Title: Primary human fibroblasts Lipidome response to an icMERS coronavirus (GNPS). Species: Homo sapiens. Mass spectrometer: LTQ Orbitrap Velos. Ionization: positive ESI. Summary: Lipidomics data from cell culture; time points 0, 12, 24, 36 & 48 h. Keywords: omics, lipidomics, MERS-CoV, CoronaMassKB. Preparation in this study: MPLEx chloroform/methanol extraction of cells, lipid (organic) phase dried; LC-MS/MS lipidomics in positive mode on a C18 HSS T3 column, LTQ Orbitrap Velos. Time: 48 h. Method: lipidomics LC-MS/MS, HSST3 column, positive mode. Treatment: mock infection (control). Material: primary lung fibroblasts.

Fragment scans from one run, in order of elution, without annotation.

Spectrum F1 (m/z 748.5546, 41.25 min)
183.979;50 227.173;999 522.388;42 730.780;121 731.591;621

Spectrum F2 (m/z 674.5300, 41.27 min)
184.081;999 185.061;180 476.550;40 561.523;45 562.589;77 614.722;41 656.624;249 657.695;46

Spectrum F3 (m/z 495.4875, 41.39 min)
140.154;93 208.230;110 226.186;69 309.372;227 323.363;138 421.507;65 435.250;147 437.348;87 439.273;301 449.517;90 459.545;128 463.482;70 477.462;999 478.500;974

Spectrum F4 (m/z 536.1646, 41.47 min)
149.044;636 167.055;182 221.084;111 223.063;94 225.042;77 239.094;76 281.050;613 299.061;999 326.965;75 341.017;81 344.975;340 359.028;145 415.035;205

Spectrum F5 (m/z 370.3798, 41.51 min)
118.108;59 314.346;86 328.269;77 342.407;220 352.380;999 353.327;248

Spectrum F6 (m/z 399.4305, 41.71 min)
129.030;121 199.148;129 231.241;387 255.166;647 273.206;322 299.176;976 300.159;50 311.371;44 339.377;54 343.353;58 353.424;89 369.394;103 381.387;999 382.299;112

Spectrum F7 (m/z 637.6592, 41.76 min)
106.890;61 135.080;89 147.117;122 163.075;910 184.073;127 239.047;61 307.108;165 337.023;471 363.171;283 391.367;130 393.085;589 469.114;107 525.179;791 581.240;999

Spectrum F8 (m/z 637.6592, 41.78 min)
312.327;230 326.364;999 581.311;540 582.373;49 619.591;60

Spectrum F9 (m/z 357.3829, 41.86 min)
115.100;74 209.205;64 245.241;235 300.296;39 311.286;82 312.390;944 329.269;49 338.656;149 339.382;484 340.254;66 357.380;999

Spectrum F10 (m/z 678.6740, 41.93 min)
121.064;41 133.085;311 177.112;66 184.073;999 185.075;40 247.204;143 291.230;192 464.015;43

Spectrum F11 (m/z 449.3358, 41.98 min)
165.062;59 305.210;49 375.435;53 389.340;61 391.457;86 393.339;104 403.409;46 413.427;108 419.490;120 431.424;999 432.394;133 433.187;52

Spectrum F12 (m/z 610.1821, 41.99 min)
149.044;158 167.055;48 221.083;260 239.094;164 281.050;124 285.009;282 299.061;218 344.975;48 355.068;999 400.983;107 415.035;109 418.994;71
